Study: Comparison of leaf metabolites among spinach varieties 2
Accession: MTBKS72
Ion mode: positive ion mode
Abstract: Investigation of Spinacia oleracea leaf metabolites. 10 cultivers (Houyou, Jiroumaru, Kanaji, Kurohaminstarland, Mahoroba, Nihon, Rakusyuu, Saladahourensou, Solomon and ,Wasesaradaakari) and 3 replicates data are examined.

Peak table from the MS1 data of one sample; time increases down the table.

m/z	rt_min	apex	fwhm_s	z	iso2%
460.688	43.41	2.1e4	33	-	-
368.554	43.41	1.7e4	16	-	-
345.519	43.41	1.2e4	20	-	-
853.474	43.41	1.1e4	20	-	-
789.745	43.44	3.0e4	15	-	-
729.494	43.44	2.4e4	58	-	-
541.617	43.44	2.2e4	27	-	-
1279.702	43.44	1.6e4	15	-	-
381.036	43.47	1.4e4	25	-	-
425.232	43.53	1.7e4	11	-	-
269.806	43.53	1.2e4	20	-	-
552.818	43.56	2.5e4	11	-	-
469.354	43.56	1.6e4	43	-	-
765.534	43.56	1.5e4	64	-	-
552.797	43.59	2.0e4	18	-	-
690.988	43.62	3.0e4	31	-	-
394.853	43.62	1.2e4	13	-	-
1382.002	43.65	2.5e4	26	-	-
425.254	43.65	1.7e4	23	-	-
269.803	43.65	1.4e4	94	-	-
764.530	43.68	2.9e4	63	-	-
502.546	43.68	1.7e4	29	-	-
541.948	43.68	1.1e4	58	-	-
179.868	43.68	1.1e4	61	-	-
378.031	43.68	1.0e4	27	-	-
730.497	43.71	1.2e4	48	-	-
1141.654	43.71	1.1e4	25	-	-
789.710	43.74	2.5e4	23	-	-
460.670	43.74	1.8e4	27	-	-
368.541	43.74	1.6e4	14	-	-
539.581	43.74	1.2e4	22	-	-
236.185	43.77	2.2e4	18	-	-
1416.885	43.77	1.1e4	14	-	-
747.504	43.80	2.6e4	41	1	-
541.612	43.80	1.9e4	12	-	-
359.731	43.80	1.5e4	54	-	-
359.741	43.86	1.5e4	47	-	-
381.036	43.86	1.4e4	23	-	-
382.030	43.86	1.2e4	23	-	-
215.844	43.86	1.2e4	56	-	-
179.868	43.89	1.2e4	84	-	-
1105.571	43.92	2.0e4	25	-	-
394.855	43.92	1.4e4	18	-	-
614.221	43.95	3.0e4	16	-	-
789.699	43.95	2.2e4	14	-	-
614.205	43.95	1.6e4	11	-	-
359.737	43.95	1.5e4	101	-	-
921.308	43.95	1.4e4	9	-	-
539.603	43.95	1.4e4	18	-	-
378.030	43.95	1.2e4	18	-	-
552.817	43.98	2.2e4	15	-	-
551.854	43.98	1.6e4	16	-	-
394.871	44.04	2.7e4	13	-	-
460.681	44.04	2.0e4	11	-	-
236.185	44.10	3.1e4	20	-	-
236.183	44.10	1.6e4	11	-	-
381.036	44.10	1.5e4	11	-	-
425.245	44.10	1.2e4	24	-	-
394.864	44.13	2.5e4	40	-	-
269.803	44.16	1.4e4	43	-	-
460.675	44.19	2.0e4	24	-	-
378.030	44.19	1.0e4	18	-	-
394.868	44.25	1.9e4	41	-	-
269.806	44.25	1.3e4	29	-	-
539.589	44.25	1.2e4	22	-	-
552.831	44.25	1.2e4	7	-	-
539.598	44.28	1.5e4	45	-	-
368.545	44.31	1.6e4	29	-	-
789.711	44.35	3.0e4	25	-	-
502.556	44.35	2.4e4	60	-	-
425.238	44.35	2.1e4	49	-	-
921.328	44.35	2.0e4	34	-	-
345.510	44.35	1.1e4	34	-	-
179.870	44.35	1.0e4	89	-	-
614.218	44.38	3.7e4	12	-	-
552.798	44.38	3.0e4	7	-	-
394.860	44.38	2.6e4	15	-	-
425.233	44.38	2.2e4	7	-	-
502.547	44.38	2.2e4	13	-	-
1097.703	44.40	1.3e4	14	-	-
552.840	44.46	2.4e4	14	-	-
959.568	44.46	1.4e4	29	-	-
376.033	44.46	1.0e4	49	-	-
378.030	44.49	1.2e4	19	-	-
502.566	44.52	2.2e4	44	-	-
368.552	44.52	1.5e4	5	-	-
541.617	44.52	1.1e4	14	-	-
236.184	44.55	3.1e4	17	-	-
1278.702	44.61	3.4e4	94	-	-
552.804	44.61	3.1e4	12	-	-
502.550	44.61	2.1e4	10	-	-
381.036	44.61	1.7e4	30	-	-
468.309	44.61	1.5e4	15	-	-
938.553	44.61	1.2e4	14	-	-
1007.640	44.63	2.0e4	62	-	-
368.545	44.66	1.8e4	24	-	-
345.512	44.66	1.3e4	22	-	-
1105.600	44.72	2.6e4	24	-	-
394.872	44.72	2.5e4	26	-	-
921.342	44.72	2.4e4	22	-	-
1280.205	44.72	2.3e4	81	-	-
1021.656	44.72	1.4e4	70	1	-
460.686	44.75	2.2e4	35	-	-
975.543	44.75	1.8e4	55	-	-
345.516	44.75	1.1e4	29	-	-
1280.706	44.75	1.1e4	32	-	-
853.807	44.78	1.6e4	65	-	-
691.034	44.81	3.7e4	5	-	-
614.255	44.81	3.3e4	10	-	-
789.749	44.81	3.0e4	5	-	-
552.830	44.81	2.9e4	10	-	-
655.513	44.81	2.3e4	67	-	-
959.569	44.81	2.0e4	78	-	-
381.036	44.81	1.7e4	14	-	-
394.887	44.81	1.6e4	20	-	-
1261.692	44.81	1.4e4	50	-	-
1008.643	44.81	1.3e4	74	-	-
1335.865	44.81	1.1e4	35	-	-
327.659	44.81	1.1e4	49	-	-
778.546	44.81	1.0e4	25	-	-
1120.727	44.84	3.4e4	74	-	-
614.270	44.84	2.6e4	12	-	-
937.549	44.84	1.7e4	57	-	-
204.499	44.84	1.2e4	28	-	-
852.804	44.86	2.5e4	37	-	-
425.251	44.90	2.7e4	29	-	-
552.825	44.93	3.7e4	14	-	-
394.879	44.93	3.3e4	13	-	-
921.359	44.93	2.6e4	25	-	-
460.692	44.93	2.4e4	11	-	-
368.553	44.93	2.0e4	29	-	-
382.030	44.93	1.9e4	41	-	-
1104.703	44.93	1.4e4	55	-	-
345.520	44.93	1.4e4	9	-	-
596.476	44.93	1.3e4	45	-	-
1097.706	44.93	1.3e4	12	-	-
335.258	44.93	1.2e4	23	-	-
853.139	44.96	3.1e4	41	-	-
394.882	44.96	2.9e4	21	-	-
502.573	44.96	2.7e4	18	-	-
1105.623	44.96	2.7e4	18	-	-
1133.740	44.96	2.5e4	79	-	-
368.557	44.96	2.0e4	21	-	-
775.510	44.96	1.9e4	55	-	-
599.410	44.96	1.4e4	27	-	-
996.624	44.96	1.2e4	43	-	-
960.572	44.96	1.1e4	53	-	-
1099.638	44.96	1.1e4	38	1	-
552.835	44.99	2.8e4	13	-	-
425.256	44.99	2.1e4	14	-	-
758.528	44.99	2.1e4	32	-	-
954.573	44.99	1.6e4	81	1	-
425.263	44.99	1.4e4	13	-	-
460.700	45.02	1.2e4	16	-	-
204.499	45.02	1.2e4	25	-	-
306.747	45.02	1.1e4	48	-	-
595.473	45.05	2.6e4	39	-	-
381.036	45.05	2.0e4	36	-	-
957.621	45.05	1.1e4	78	-	-
460.688	45.08	1.6e4	34	-	-
368.548	45.08	1.6e4	20	-	-
189.018	45.08	1.1e4	65	-	-
477.307	45.08	1.0e4	51	-	-
613.468	45.11	3.5e4	70	1	-
552.803	45.11	2.4e4	18	-	-
502.549	45.11	1.4e4	18	-	-
968.628	45.11	1.3e4	31	1	-
306.742	45.14	1.9e4	64	2	-
394.861	45.14	1.9e4	14	-	-
387.768	45.14	1.1e4	57	-	-
691.010	45.17	3.5e4	18	-	-
579.284	45.17	1.5e4	16	-	-
368.542	45.17	1.2e4	21	-	-
188.019	45.17	1.1e4	181	-	-
327.662	45.17	1.1e4	53	-	-
976.547	45.17	1.0e4	73	-	-
614.232	45.20	3.3e4	9	-	-
789.718	45.20	3.0e4	16	-	-
853.472	45.20	2.9e4	21	-	-
552.812	45.20	2.9e4	18	-	-
502.556	45.20	2.0e4	13	-	-
394.866	45.20	1.8e4	18	-	-
425.239	45.20	1.6e4	14	-	-
460.676	45.20	1.6e4	16	-	-
1165.331	45.20	1.5e4	32	-	-
376.033	45.20	1.2e4	18	-	-
1165.664	45.20	1.2e4	23	-	-
757.525	45.23	3.7e4	65	-	-
595.473	45.23	1.7e4	28	-	-
940.599	45.23	1.1e4	14	-	-
834.573	45.26	2.1e4	12	-	-
378.031	45.26	1.3e4	46	-	-
1097.708	45.26	1.1e4	9	-	-
739.510	45.26	1.0e4	25	-	-
614.220	45.29	3.3e4	18	-	-
789.703	45.29	3.0e4	11	-	-
552.795	45.29	2.9e4	18	-	-
394.857	45.29	2.5e4	18	-	-
425.232	45.29	2.0e4	18	-	-
335.259	45.29	1.3e4	9	-	-
394.875	45.32	2.5e4	70	-	-
921.341	45.32	2.4e4	23	-	-
1314.613	45.38	1.1e4	44	-	-
614.242	45.41	3.7e4	19	-	-
236.185	45.41	3.0e4	80	-	-
1146.753	45.41	1.2e4	30	-	-
376.034	45.41	1.1e4	32	-	-
502.565	45.43	2.4e4	19	-	-
614.253	45.46	3.2e4	19	-	-
1105.623	45.46	2.2e4	19	-	-
1134.744	45.46	1.5e4	14	-	-
552.831	45.49	3.2e4	23	-	-
789.750	45.49	2.8e4	23	-	-
425.258	45.49	2.3e4	28	-	-
921.380	45.49	2.1e4	12	-	-
460.696	45.49	1.8e4	26	-	-
368.558	45.49	1.8e4	26	-	-
502.571	45.52	1.8e4	33	-	-
368.563	45.55	1.0e4	30	-	-
975.543	45.58	1.7e4	43	-	-
921.363	45.61	2.2e4	34	-	-
502.584	45.61	1.3e4	19	-	-
1097.712	45.61	1.3e4	9	-	-
394.884	45.64	2.8e4	21	-	-
552.841	45.64	1.7e4	16	-	-
852.805	45.64	1.6e4	21	-	-
502.577	45.70	2.3e4	26	-	-
738.507	45.70	1.5e4	61	-	-
215.842	45.73	1.2e4	68	-	-
359.732	45.73	1.2e4	14	-	-
215.841	45.73	1.1e4	56	-	-
614.230	45.76	2.6e4	9	-	-
691.000	45.76	2.5e4	13	-	-
611.288	45.76	1.7e4	112	-	-
502.554	45.76	1.5e4	13	-	-
368.554	45.79	1.3e4	30	-	-
1111.123	45.79	1.1e4	31	-	-
600.419	45.79	1.0e4	18	-	-
552.824	45.82	2.8e4	27	-	-
1105.612	45.82	2.1e4	16	-	-
812.417	45.82	1.4e4	53	-	-
368.549	45.82	1.4e4	5	-	-
345.514	45.82	1.1e4	16	-	-
541.612	45.85	1.7e4	32	-	-
539.591	45.85	1.4e4	55	-	-
1101.641	45.85	1.1e4	22	-	-
614.260	45.88	3.1e4	7	-	-
552.836	45.88	2.7e4	7	-	-
368.560	45.88	1.4e4	11	-	-
359.727	45.88	1.3e4	38	-	-
601.411	45.88	1.1e4	20	-	-
811.389	45.88	1.0e4	11	-	-
460.702	45.91	1.9e4	11	-	-
789.763	45.94	2.5e4	11	-	-
502.584	45.94	2.0e4	14	-	-
691.062	45.94	1.8e4	5	-	-
583.416	45.94	1.7e4	11	-	-
382.030	45.94	1.1e4	35	-	-
236.185	45.97	3.1e4	22	-	-
614.267	45.97	2.6e4	13	-	-
541.275	45.97	1.4e4	18	-	-
599.410	46.02	1.3e4	38	-	-
614.236	46.06	2.5e4	13	-	-
789.724	46.06	2.1e4	7	-	-
552.815	46.06	2.0e4	11	-	-
617.421	46.06	1.6e4	45	-	-
394.874	46.06	1.4e4	7	-	-
460.683	46.06	1.2e4	5	-	-
1105.607	46.09	1.8e4	24	-	-
378.031	46.09	1.2e4	31	-	-
469.355	46.12	1.4e4	57	-	-
394.900	46.15	1.2e4	9	-	-
179.869	46.15	1.1e4	82	-	-
552.839	46.18	2.7e4	13	-	-
394.888	46.18	2.1e4	27	-	-
425.264	46.18	1.9e4	11	-	-
460.701	46.18	1.6e4	7	-	-
269.802	46.18	1.5e4	100	-	-
359.730	46.18	1.4e4	75	-	-
539.583	46.18	1.2e4	24	-	-
345.527	46.18	1.1e4	26	-	-
551.854	46.21	1.8e4	18	-	-
551.353	46.21	1.4e4	17	-	-
691.022	46.24	3.2e4	22	-	-
921.353	46.24	1.8e4	19	-	-
368.551	46.24	1.5e4	20	-	-
552.795	46.33	1.3e4	13	-	-
460.678	46.33	1.2e4	26	-	-
614.227	46.37	2.4e4	20	-	-
552.804	46.37	2.2e4	20	-	-
394.864	46.37	1.8e4	42	-	-
425.238	46.37	1.5e4	15	-	-
502.552	46.37	1.5e4	44	-	-
469.354	46.37	1.3e4	13	-	-
382.030	46.40	1.1e4	24	-	-
614.234	46.43	2.7e4	15	-	-
789.720	46.43	2.4e4	13	-	-
502.559	46.43	1.9e4	42	-	-
691.008	46.46	3.2e4	17	-	-
812.419	46.49	2.0e4	65	-	-
425.234	46.49	1.3e4	19	-	-
539.609	46.49	1.0e4	48	-	-
614.487	46.52	1.3e4	24	-	-
691.020	46.55	3.2e4	37	-	-
394.880	46.55	2.2e4	37	-	-
1381.995	46.55	1.9e4	17	-	-
695.465	46.55	1.7e4	88	-	-
1105.612	46.58	1.9e4	9	-	-
541.616	46.61	1.7e4	56	-	-
405.207	46.71	1.2e4	98	-	-
690.993	46.80	2.2e4	9	-	-
614.217	46.80	1.8e4	9	-	-
789.700	46.80	1.7e4	9	-	-
394.855	46.80	1.1e4	18	-	-
693.449	46.83	1.6e4	111	-	-
614.232	46.86	3.1e4	7	-	-
789.720	46.86	2.4e4	9	-	-
810.386	46.86	2.2e4	111	1	-
1381.969	46.86	2.0e4	15	-	-
921.337	46.86	1.8e4	18	-	-
378.031	46.86	1.4e4	17	-	-
856.522	46.86	1.4e4	35	-	-
376.034	46.86	1.1e4	39	-	-
552.812	46.89	2.6e4	20	-	-
394.870	46.89	2.2e4	42	-	-
425.244	46.89	2.0e4	26	-	-
1105.597	46.92	2.1e4	17	-	-
269.804	46.92	1.5e4	90	-	-
635.431	46.95	3.0e4	25	1	-
394.873	46.95	2.0e4	44	-	-
921.353	46.95	1.9e4	46	-	-
359.737	46.95	1.3e4	27	-	-
539.590	46.95	1.2e4	26	-	-
215.843	46.95	1.2e4	35	-	-
154.174	46.95	1.0e4	66	-	-
614.250	46.98	3.5e4	23	-	-
552.828	46.98	3.1e4	9	-	-
789.742	46.98	3.1e4	16	-	-
394.879	46.98	2.6e4	32	-	-
425.253	46.98	2.5e4	42	-	-
460.689	46.98	2.2e4	27	-	-
1105.618	46.98	2.0e4	25	-	-
539.601	46.98	1.5e4	112	-	-
179.869	46.98	1.2e4	55	-	-
325.193	46.98	1.1e4	13	-	-
215.843	46.98	1.1e4	88	-	-
345.516	46.98	1.1e4	54	-	-
469.354	47.01	1.7e4	37	-	-
583.415	47.04	1.6e4	9	-	-
614.257	47.07	3.3e4	5	-	-
394.884	47.07	2.0e4	11	-	-
368.557	47.07	1.6e4	11	-	-
618.424	47.07	1.1e4	27	-	-
552.843	47.13	1.3e4	15	-	-
840.501	47.19	1.0e4	31	-	-
691.012	47.22	3.3e4	14	-	-
394.870	47.22	1.8e4	12	-	-
1097.704	47.25	1.0e4	12	-	-
1105.633	47.31	1.9e4	16	-	-
691.044	47.34	2.5e4	19	-	-
552.835	47.34	2.4e4	7	-	-
394.884	47.34	1.8e4	15	-	-
502.579	47.34	1.6e4	10	-	-
790.104	47.34	1.1e4	14	-	-
381.036	47.36	1.7e4	94	-	-
1124.530	47.36	1.7e4	19	-	-
627.482	47.39	2.1e4	34	-	-
368.539	47.39	1.5e4	8	-	-
502.550	47.39	1.5e4	12	-	-
1123.537	47.39	1.2e4	31	-	-
690.988	47.39	1.2e4	21	-	-
552.797	47.39	1.2e4	17	-	-
327.649	47.39	1.0e4	35	-	-
425.245	47.42	2.1e4	30	-	-
786.463	47.42	1.4e4	35	-	-
818.560	47.45	1.9e4	52	1	-
764.506	47.45	1.7e4	50	1	-
378.031	47.45	1.4e4	33	-	-
730.497	47.45	1.4e4	41	-	-
292.726	47.45	1.4e4	20	-	-
1202.777	47.45	1.0e4	36	1	-
789.717	47.48	3.1e4	19	-	-
1381.981	47.48	2.3e4	20	-	-
567.441	47.48	2.3e4	29	-	-
1122.534	47.48	1.9e4	46	-	-
345.510	47.48	1.2e4	19	-	-
552.807	47.51	3.4e4	15	-	-
502.555	47.51	2.8e4	19	-	-
425.239	47.51	2.7e4	14	-	-
806.541	47.51	2.3e4	24	-	-
617.420	47.53	3.0e4	24	-	-
769.486	47.53	2.9e4	64	1	-
789.732	47.53	2.7e4	40	-	-
1105.594	47.53	2.4e4	32	-	-
921.343	47.53	2.3e4	15	-	-
460.679	47.53	1.8e4	12	-	-
368.548	47.53	1.6e4	17	-	-
353.269	47.53	1.1e4	10	-	-
1357.781	47.56	2.8e4	44	-	-
747.481	47.56	1.7e4	44	1	-
